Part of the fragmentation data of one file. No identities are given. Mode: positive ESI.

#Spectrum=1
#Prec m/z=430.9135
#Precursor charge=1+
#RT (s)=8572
46.067=18;57.035=9;60.082=11;90.977=76;100.076=5;117.070=9;158.964=100;163.143=8;
164.069=7;165.092=11;166.091=3;167.071=4;192.105=6;203.107=11;226.950=27;227.839=3;
245.038=3;250.871=3;250.917=9;311.294=10;326.793=12;353.820=13;355.794=9;361.342=2;
363.109=6;367.307=5;367.804=12;371.140=6;371.777=6;386.811=2;390.169=8;415.348=2

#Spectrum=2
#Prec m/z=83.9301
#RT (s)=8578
41.040=32;42.033=44;42.042=81;51.941=29;55.054=61;55.944=26;56.943=100;56.968=4

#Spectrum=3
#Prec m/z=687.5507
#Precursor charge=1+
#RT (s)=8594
70.078=84;96.029=19;147.046=80;294.880=89;295.105=78;337.094=100;357.173=57;415.871=35;
432.087=55;514.949=50;550.930=4;574.643=58;619.205=38;620.062=23;620.542=11;641.089=36;
679.410=4

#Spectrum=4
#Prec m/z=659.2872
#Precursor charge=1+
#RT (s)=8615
90.977=11;186.212=2;189.156=5;200.947=2;250.281=1;254.143=6;454.232=1;455.871=2;
558.791=3;567.285=5;587.676=1;615.215=1;654.685=2;655.842=3;659.283=100

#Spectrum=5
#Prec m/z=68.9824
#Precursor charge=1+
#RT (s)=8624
41.039=14;42.035=100

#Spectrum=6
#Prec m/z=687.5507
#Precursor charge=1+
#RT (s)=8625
71.085=35;74.047=38;226.948=56;227.954=100;279.898=15;294.938=47;295.099=15;342.018=14;
343.006=35;343.695=19;456.867=22;459.123=100;483.460=20;547.331=21;619.828=12;620.242=13;
641.062=99;670.773=64;683.405=23

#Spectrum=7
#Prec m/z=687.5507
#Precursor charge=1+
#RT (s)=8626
146.976=72;147.014=3;200.948=11;216.131=55;222.083=52;319.226=100;329.040=19;387.125=7;
389.063=53;492.049=27;546.346=6;550.867=19;550.989=37;561.046=91;605.852=36;606.583=17;
619.306=49;671.821=79;671.926=3;687.555=98

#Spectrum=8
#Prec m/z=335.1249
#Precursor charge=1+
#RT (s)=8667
109.849=4;123.118=17;131.862=31;182.900=17;198.969=54;199.019=2;241.875=11;245.797=47;
273.798=37;275.177=8;293.285=41;293.325=2;335.125=100

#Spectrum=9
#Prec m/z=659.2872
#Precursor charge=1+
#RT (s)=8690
64.977=3;133.086=3;226.950=5;238.915=1;318.989=5;319.897=5;345.154=1;436.887=8;
462.895=8;480.185=2;499.269=2;510.259=4;522.975=11;523.301=1;523.844=6;592.060=1;
593.347=2;627.228=5;659.284=100

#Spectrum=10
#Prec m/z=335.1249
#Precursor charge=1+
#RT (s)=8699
64.976=48;87.979=28;95.085=52;121.064=100;121.087=12;173.129=17;196.110=14;259.128=61;
275.962=22;276.212=5;303.128=70;333.159=7

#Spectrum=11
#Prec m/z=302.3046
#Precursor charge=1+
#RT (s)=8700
57.068=6;64.978=14;70.066=7;88.074=4;90.975=3;96.938=18;102.092=2;128.961=3;
151.891=13;152.894=9;165.872=26;166.042=3;178.870=13;180.889=13;182.863=9;182.916=12;
194.866=1;194.892=6;194.943=3;195.881=7;196.901=9;199.869=2;210.885=5;211.903=2;
222.113=13;240.877=12;241.093=6;254.286=9;259.139=7;284.252=10;284.295=2;302.303=100

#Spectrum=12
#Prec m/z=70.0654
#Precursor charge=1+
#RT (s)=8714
42.033=34;43.054=23;54.033=9;70.065=100

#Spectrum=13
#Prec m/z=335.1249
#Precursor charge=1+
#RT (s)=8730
45.034=84;83.084=31;88.976=4;90.975=42;163.111=39;168.174=100;198.975=14;235.131=21;
245.928=4;247.129=11;253.233=13;278.138=19

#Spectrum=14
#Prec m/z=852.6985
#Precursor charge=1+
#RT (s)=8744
46.066=8;57.033=3;90.975=2;278.905=1;295.980=2;325.252=1;381.276=1;417.233=2;
551.514=2;552.498=6;553.509=5;566.884=1;577.513=7;578.520=10;579.487=2;579.522=5;
603.060=1;621.025=2;648.804=1;729.804=2;746.733=9;776.844=1;784.522=3;784.563=3;
785.573=1;815.055=1;824.866=1;852.695=100

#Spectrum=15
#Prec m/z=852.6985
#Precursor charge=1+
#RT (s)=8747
158.958=5;200.946=2;265.225=3;313.939=1;336.936=1;444.794=9;509.807=4;553.506=17;
554.011=1;554.594=2;554.643=1;577.515=6;578.520=6;579.527=12;580.523=2;582.962=8;
583.055=1;586.394=3;587.398=1;588.393=2;630.881=3;632.839=2;741.957=6;781.357=1;
783.069=1;784.553=2;785.586=4;848.376=1;850.282=1;852.693=100

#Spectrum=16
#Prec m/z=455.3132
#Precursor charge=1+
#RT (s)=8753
55.054=6;64.977=6;90.978=11;121.059=3;158.963=4;172.858=1;187.034=2;189.014=3;
225.003=3;273.781=2;274.779=3;276.801=1;317.991=1;318.796=1;319.793=6;320.792=6;
320.846=1;329.169=3;341.141=1;343.844=1;371.162=3;386.844=1;392.035=4;392.857=3;
408.788=4;409.302=2;409.781=2;410.788=1;436.782=3;455.312=100

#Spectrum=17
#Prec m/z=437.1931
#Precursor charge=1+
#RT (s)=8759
45.034=4;62.981=8;90.977=7;201.857=4;227.945=4;227.963=2;237.065=3;249.948=11;
250.016=1;250.885=2;259.073=3;259.860=1;271.797=8;277.993=1;287.789=4;303.121=2;
315.061=4;316.800=2;406.794=3;437.192=100

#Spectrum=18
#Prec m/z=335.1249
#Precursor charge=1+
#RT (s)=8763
64.978=50;93.037=10;97.101=65;98.055=37;194.032=74;205.121=24;225.901=13;226.886=74;
230.862=45;256.865=11;263.126=45;273.107=100;303.226=34;335.125=25

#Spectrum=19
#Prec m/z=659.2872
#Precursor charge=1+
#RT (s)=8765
57.070=20;308.888=5;390.760=3;396.846=1;405.074=7;476.957=6;534.735=9;534.816=1;
547.252=7;570.970=3;659.287=100

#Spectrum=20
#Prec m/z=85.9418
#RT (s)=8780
41.003=42;41.039=100;41.064=3;43.019=3;43.041=48;44.050=43;56.049=43;56.071=2;
57.935=62;58.067=41;69.028=19;69.071=22

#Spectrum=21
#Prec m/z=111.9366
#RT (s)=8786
40.026=22;41.005=47;41.040=100;81.937=68;95.024=44;97.077=7

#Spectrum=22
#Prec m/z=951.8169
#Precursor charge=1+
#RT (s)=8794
58.037=75;64.978=62;187.053=4;202.167=37;226.949=35;287.229=28;288.238=10;305.902=50;
305.949=5;341.282=5;420.889=7;578.515=13;603.521=5;604.531=51;606.983=16;650.511=10;
655.554=21;714.728=4;815.792=55;823.670=16;826.572=7;870.135=29;870.165=25;875.107=29;
934.784=78;937.987=26;947.147=15;951.823=100

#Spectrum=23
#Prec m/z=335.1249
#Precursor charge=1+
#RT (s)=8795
83.084=100;91.052=53;114.966=54;139.041=22;194.857=55;212.912=81;226.890=53;227.084=27;
230.239=46;262.840=40;277.166=39;303.144=22;303.224=30;315.173=60;317.195=45

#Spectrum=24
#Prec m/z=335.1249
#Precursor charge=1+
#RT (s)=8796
64.978=100;65.011=7;90.978=29;109.100=47;115.037=50;116.958=9;119.085=67;133.099=60;
167.987=39;180.865=14;186.910=4;191.906=17;196.875=12;207.094=6;210.987=17;226.889=27;
228.907=45;256.865=34;258.977=31;289.926=18;335.123=77

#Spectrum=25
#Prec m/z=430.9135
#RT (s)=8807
57.071=18;83.085=17;90.976=100;119.086=16;137.097=3;144.958=5;149.129=7;156.953=6;
158.962=89;164.084=10;165.049=7;165.092=19;166.089=8;167.068=19;203.104=7;207.097=14;
221.119=6;226.952=50;239.238=3;283.809=6;294.997=7;297.254=5;307.815=5;311.298=7;
313.273=14;323.814=6;323.845=7;325.837=6;336.827=5;339.805=3;344.689=3;353.818=8;
367.038=8;367.797=10;371.795=6;414.812=8

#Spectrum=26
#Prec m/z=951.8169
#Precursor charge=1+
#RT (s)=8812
226.954=41;303.266=14;341.284=24;395.290=41;395.341=4;554.963=21;578.515=100;604.530=19;
641.125=13;649.511=59;651.751=41;653.448=3;667.515=28;668.973=28;678.554=49;680.784=25;
692.642=56;747.809=35;748.703=52;791.643=20;814.585=64;816.345=93;884.508=32;888.674=7;
906.670=52;912.602=32;934.705=13;934.778=10;938.077=17;946.917=18;951.810=43

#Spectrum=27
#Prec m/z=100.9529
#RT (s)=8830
41.039=4;44.050=15;55.055=2;55.935=19;58.067=3;72.080=6;72.937=100;73.084=3

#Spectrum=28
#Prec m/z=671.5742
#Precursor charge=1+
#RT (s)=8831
90.975=4;129.101=6;133.085=4;200.951=1;303.227=15;329.230=3;386.172=3;399.901=6;
435.805=2;435.826=1;558.994=7;575.686=2;591.206=2;593.753=9;667.551=1;671.574=100

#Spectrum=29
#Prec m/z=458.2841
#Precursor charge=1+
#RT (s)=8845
64.977=16;89.062=9;90.976=100;191.969=24;219.168=41;219.196=6;227.124=8;233.896=34;
240.208=64;240.255=3;253.130=25;322.812=12;323.807=25;341.302=80;351.816=65;351.855=8;
363.210=35;383.849=40;391.076=23;395.134=47;430.060=29

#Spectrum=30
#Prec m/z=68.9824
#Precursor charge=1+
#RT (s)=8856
40.987=15;41.038=10;42.034=100;42.062=3;53.317=2

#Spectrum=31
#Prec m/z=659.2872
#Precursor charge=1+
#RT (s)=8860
71.087=11;158.959=3;273.898=8;291.226=9;305.901=7;313.275=5;338.039=2;387.881=2;
408.083=5;408.128=1;435.980=5;491.036=2;513.803=1;520.667=4;523.155=5;574.057=1;
590.937=7;627.035=1;641.697=2;655.023=1;659.284=100

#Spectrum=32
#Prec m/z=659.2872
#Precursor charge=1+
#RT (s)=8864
156.987=6;226.947=3;250.914=4;291.229=7;308.884=7;319.886=11;337.151=2;346.885=2;
398.919=6;470.844=4;492.763=4;643.059=2;657.633=1;659.288=100

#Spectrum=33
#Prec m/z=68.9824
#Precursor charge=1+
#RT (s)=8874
42.035=100;42.184=3

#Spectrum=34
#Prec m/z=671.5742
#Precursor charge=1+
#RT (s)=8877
145.818=8;145.851=1;269.142=2;303.223=21;303.279=1;363.042=3;468.769=3;491.884=1;
520.351=1;566.476=1;593.229=6;593.669=2;613.318=3;671.573=100

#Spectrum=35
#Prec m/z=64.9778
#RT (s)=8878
63.022=100

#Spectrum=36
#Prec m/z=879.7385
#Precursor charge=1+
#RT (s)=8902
46.065=42;159.118=11;227.251=2;285.102=3;336.932=7;416.857=3;489.935=10;540.864=3;
540.905=8;551.440=12;596.841=8;599.487=6;608.873=9;784.941=11;811.613=2;811.720=5;
835.373=3;856.055=7;879.733=100

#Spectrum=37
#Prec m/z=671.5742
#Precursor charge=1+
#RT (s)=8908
90.975=4;111.119=5;133.087=4;177.112=1;262.931=5;303.228=21;304.228=3;323.937=1;
369.346=2;370.349=2;371.226=2;467.988=3;497.346=3;515.012=7;515.062=1;640.790=1;
671.571=100

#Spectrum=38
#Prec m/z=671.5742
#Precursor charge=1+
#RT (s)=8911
64.977=6;74.096=14;90.976=5;158.963=1;226.948=5;290.925=2;303.227=8;303.830=2;
369.336=17;369.355=15;385.133=15;400.417=4;421.499=2;466.875=1;468.169=7;522.346=6;
551.495=4;557.739=6;604.254=3;653.290=13;653.341=2;671.568=100

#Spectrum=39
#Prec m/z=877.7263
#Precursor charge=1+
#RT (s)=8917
226.954=4;425.847=5;494.293=16;504.325=11;577.515=100;578.528=47;579.276=8;579.513=34;
604.512=4;610.607=21;661.322=22;671.888=7;692.214=11;723.594=43;729.792=18;741.713=14;
750.504=39;763.769=18;809.512=48;809.588=42;810.599=17;825.004=10;843.510=13;847.814=30;
860.710=16

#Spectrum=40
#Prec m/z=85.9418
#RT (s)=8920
40.972=50;41.040=100;43.017=8;43.029=14;44.013=53;44.049=3;57.055=4;57.071=11;
57.943=20

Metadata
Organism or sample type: Homo sapiens
Instrument: 6545 Q-TOF LC/MS
Study: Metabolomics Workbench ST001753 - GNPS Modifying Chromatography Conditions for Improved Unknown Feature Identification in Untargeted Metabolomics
